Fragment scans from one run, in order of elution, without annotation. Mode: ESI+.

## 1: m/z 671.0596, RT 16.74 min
mz 119.008; h 0.096
mz 120.960; h 0.082
mz 136.062; h 0.115
mz 152.056; h 0.828
mz 203.915; h 0.083
mz 234.992; h 0.087
mz 277.066; h 0.091
mz 347.026; h 1.000
mz 348.026; h 0.161
mz 349.034; h 0.111

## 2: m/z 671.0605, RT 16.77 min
mz 119.008; h 0.077
mz 152.056; h 0.663
mz 153.061; h 0.088
mz 347.025; h 1.000
mz 348.029; h 0.076
mz 349.041; h 0.108
mz 453.853; h 0.058
mz 609.243; h 0.055
mz 622.027; h 0.067
mz 623.024; h 0.133

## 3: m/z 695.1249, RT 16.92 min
mz 112.053; h 0.135
mz 152.057; h 0.661
mz 174.036; h 0.104
mz 201.001; h 0.069
mz 329.151; h 0.065
mz 368.999; h 0.094
mz 540.012; h 0.114
mz 542.065; h 0.131
mz 622.028; h 1.000
mz 623.038; h 0.125

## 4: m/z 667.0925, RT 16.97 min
mz 97.028; h 0.137
mz 119.009; h 0.077
mz 120.964; h 0.078
mz 152.056; h 0.489
mz 347.018; h 0.199
mz 539.986; h 0.105
mz 621.954; h 0.089
mz 622.026; h 1.000
mz 623.009; h 0.110
mz 623.047; h 0.098

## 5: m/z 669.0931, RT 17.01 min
mz 152.056; h 1.000
mz 174.038; h 0.066
mz 203.111; h 0.055
mz 210.142; h 0.060
mz 249.961; h 0.057
mz 347.028; h 0.108
mz 348.060; h 0.060
mz 540.011; h 0.102
mz 622.029; h 0.854
mz 623.023; h 0.158

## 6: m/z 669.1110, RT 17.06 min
mz 136.061; h 0.069
mz 152.056; h 0.730
mz 176.999; h 0.052
mz 316.070; h 0.047
mz 361.152; h 0.046
mz 365.162; h 0.059
mz 419.108; h 0.045
mz 540.027; h 0.052
mz 622.025; h 1.000
mz 623.034; h 0.165

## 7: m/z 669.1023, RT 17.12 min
mz 152.055; h 0.532
mz 153.059; h 0.079
mz 248.073; h 0.047
mz 277.995; h 0.047
mz 439.932; h 0.049
mz 475.983; h 0.066
mz 558.038; h 0.047
mz 622.028; h 1.000
mz 623.031; h 0.155
mz 638.185; h 0.066

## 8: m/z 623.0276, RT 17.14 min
mz 331.954; h 0.114
mz 393.970; h 0.243
mz 413.976; h 0.130
mz 415.973; h 0.143
mz 455.987; h 0.190
mz 475.993; h 0.209
mz 477.990; h 0.353
mz 540.006; h 0.903
mz 558.017; h 0.307
mz 623.031; h 1.000

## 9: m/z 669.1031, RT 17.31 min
mz 97.029; h 0.084
mz 152.055; h 0.197
mz 153.087; h 0.061
mz 393.042; h 0.060
mz 393.969; h 0.066
mz 457.984; h 0.069
mz 477.985; h 0.079
mz 558.035; h 0.082
mz 622.029; h 1.000
mz 623.022; h 0.219

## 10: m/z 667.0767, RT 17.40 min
mz 152.055; h 0.113
mz 262.880; h 0.059
mz 272.128; h 0.071
mz 298.961; h 0.066
mz 306.049; h 0.066
mz 416.216; h 0.059
mz 468.864; h 0.065
mz 539.998; h 0.083
mz 622.034; h 1.000
mz 623.036; h 0.134

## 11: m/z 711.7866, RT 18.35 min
mz 189.090; h 0.067
mz 444.216; h 0.065
mz 622.026; h 0.074
mz 680.796; h 0.384
mz 681.293; h 0.143
mz 681.802; h 0.101
mz 688.770; h 0.061
mz 689.775; h 0.064
mz 702.785; h 0.165
mz 711.794; h 1.000

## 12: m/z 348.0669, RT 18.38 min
mz 98.991; h 0.069
mz 136.062; h 0.401
mz 137.047; h 0.069
mz 147.044; h 0.048
mz 152.057; h 1.000
mz 153.061; h 0.164
mz 159.052; h 0.049
mz 178.057; h 0.050
mz 218.131; h 0.046
mz 235.011; h 0.049

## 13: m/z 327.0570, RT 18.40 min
mz 112.052; h 0.679
mz 113.055; h 0.147
mz 136.061; h 1.000
mz 137.065; h 0.097
mz 139.052; h 0.101
mz 152.055; h 0.167
mz 176.994; h 0.200
mz 256.018; h 0.109
mz 264.124; h 0.116
mz 282.135; h 0.085

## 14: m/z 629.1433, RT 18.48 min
mz 106.051; h 0.083
mz 112.055; h 0.086
mz 152.057; h 1.000
mz 168.063; h 0.100
mz 181.064; h 0.095
mz 199.069; h 0.076
mz 296.117; h 0.076
mz 309.029; h 0.078
mz 478.095; h 0.230
mz 511.676; h 0.076

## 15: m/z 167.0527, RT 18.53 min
mz 96.126; h 0.311
mz 105.032; h 0.306
mz 110.074; h 0.194
mz 124.086; h 0.203
mz 133.010; h 0.431
mz 138.049; h 0.189
mz 139.125; h 1.000
mz 150.045; h 0.211
mz 151.022; h 0.794
mz 153.020; h 0.311

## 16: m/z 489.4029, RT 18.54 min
mz 120.081; h 0.050
mz 142.934; h 0.051
mz 147.048; h 0.050
mz 149.102; h 0.053
mz 195.002; h 0.050
mz 195.088; h 0.071
mz 444.349; h 1.000
mz 445.353; h 0.373
mz 446.356; h 0.083
mz 489.402; h 0.258

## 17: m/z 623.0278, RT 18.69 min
mz 393.969; h 0.196
mz 413.975; h 0.151
mz 415.972; h 0.138
mz 455.987; h 0.163
mz 475.995; h 0.215
mz 477.991; h 0.329
mz 540.007; h 0.951
mz 541.009; h 0.119
mz 558.016; h 0.347
mz 623.032; h 1.000

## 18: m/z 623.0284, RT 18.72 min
mz 331.954; h 0.148
mz 393.970; h 0.229
mz 413.975; h 0.135
mz 415.971; h 0.126
mz 455.986; h 0.210
mz 475.994; h 0.243
mz 477.990; h 0.361
mz 540.006; h 0.952
mz 558.017; h 0.283
mz 623.032; h 1.000

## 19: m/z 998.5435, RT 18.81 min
mz 239.241; h 0.063
mz 280.262; h 0.072
mz 295.123; h 0.061
mz 523.473; h 0.078
mz 524.478; h 0.081
mz 549.486; h 1.000
mz 550.496; h 0.369
mz 563.503; h 0.069
mz 686.476; h 0.155
mz 690.511; h 0.091

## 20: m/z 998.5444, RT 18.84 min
mz 132.060; h 0.057
mz 235.074; h 0.047
mz 331.025; h 0.097
mz 523.464; h 0.044
mz 549.486; h 1.000
mz 550.498; h 0.282
mz 551.490; h 0.089
mz 686.465; h 0.053
mz 690.500; h 0.069
mz 691.506; h 0.109

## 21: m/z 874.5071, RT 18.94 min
mz 131.080; h 0.347
mz 260.125; h 0.263
mz 278.134; h 0.607
mz 365.279; h 0.553
mz 383.290; h 0.472
mz 425.302; h 0.575
mz 450.221; h 1.000
mz 451.229; h 0.283
mz 597.401; h 0.214
mz 684.415; h 0.210

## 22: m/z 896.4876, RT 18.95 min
mz 129.106; h 0.074
mz 257.071; h 0.066
mz 350.146; h 0.086
mz 503.135; h 0.117
mz 590.511; h 0.091
mz 591.530; h 0.083
mz 609.274; h 0.096
mz 616.359; h 0.070
mz 724.417; h 0.086
mz 896.484; h 1.000

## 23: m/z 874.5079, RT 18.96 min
mz 131.081; h 0.260
mz 278.132; h 0.580
mz 365.280; h 0.550
mz 383.291; h 0.412
mz 425.301; h 0.440
mz 432.207; h 0.223
mz 450.219; h 1.000
mz 451.225; h 0.242
mz 597.386; h 0.225
mz 874.509; h 0.282

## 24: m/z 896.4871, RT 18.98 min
mz 120.081; h 0.085
mz 331.029; h 0.094
mz 353.020; h 0.109
mz 449.804; h 0.086
mz 523.449; h 0.118
mz 549.483; h 0.282
mz 589.535; h 0.094
mz 591.528; h 0.095
mz 712.468; h 0.090
mz 896.496; h 1.000

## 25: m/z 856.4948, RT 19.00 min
mz 191.100; h 0.193
mz 278.132; h 0.429
mz 304.074; h 0.121
mz 365.280; h 1.000
mz 407.293; h 0.172
mz 450.218; h 0.350
mz 451.210; h 0.243
mz 551.506; h 0.145
mz 666.416; h 0.152
mz 856.492; h 0.192

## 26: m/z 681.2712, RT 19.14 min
mz 125.060; h 0.078
mz 166.924; h 0.054
mz 287.149; h 0.078
mz 351.223; h 0.061
mz 545.275; h 0.114
mz 591.280; h 0.151
mz 592.278; h 0.067
mz 622.035; h 0.057
mz 635.257; h 0.069
mz 681.276; h 1.000

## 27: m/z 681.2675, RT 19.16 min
mz 95.047; h 0.069
mz 137.082; h 0.078
mz 152.060; h 0.068
mz 171.099; h 0.089
mz 235.105; h 0.097
mz 331.031; h 0.073
mz 545.271; h 0.080
mz 591.271; h 0.203
mz 679.465; h 0.122
mz 681.272; h 1.000

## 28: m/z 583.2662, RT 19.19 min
mz 100.112; h 0.060
mz 166.081; h 0.082
mz 171.027; h 0.063
mz 239.045; h 0.058
mz 275.708; h 0.058
mz 280.284; h 0.057
mz 338.134; h 0.104
mz 420.241; h 0.072
mz 558.027; h 0.177
mz 583.272; h 1.000

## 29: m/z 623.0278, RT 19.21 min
mz 331.952; h 0.123
mz 393.970; h 0.196
mz 413.978; h 0.146
mz 415.973; h 0.125
mz 455.986; h 0.179
mz 475.995; h 0.181
mz 477.989; h 0.374
mz 540.005; h 0.937
mz 558.018; h 0.298
mz 623.032; h 1.000

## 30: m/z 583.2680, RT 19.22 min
mz 135.061; h 0.099
mz 147.052; h 0.078
mz 149.043; h 0.102
mz 209.069; h 0.071
mz 237.155; h 0.073
mz 283.944; h 0.073
mz 355.206; h 0.093
mz 422.383; h 0.075
mz 508.129; h 0.083
mz 583.271; h 1.000

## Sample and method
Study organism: Colostethus panamansis
MS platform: maXis
Sample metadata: medium: R2A broth; setting: ventral skin; extract: ethyl acetate
Title: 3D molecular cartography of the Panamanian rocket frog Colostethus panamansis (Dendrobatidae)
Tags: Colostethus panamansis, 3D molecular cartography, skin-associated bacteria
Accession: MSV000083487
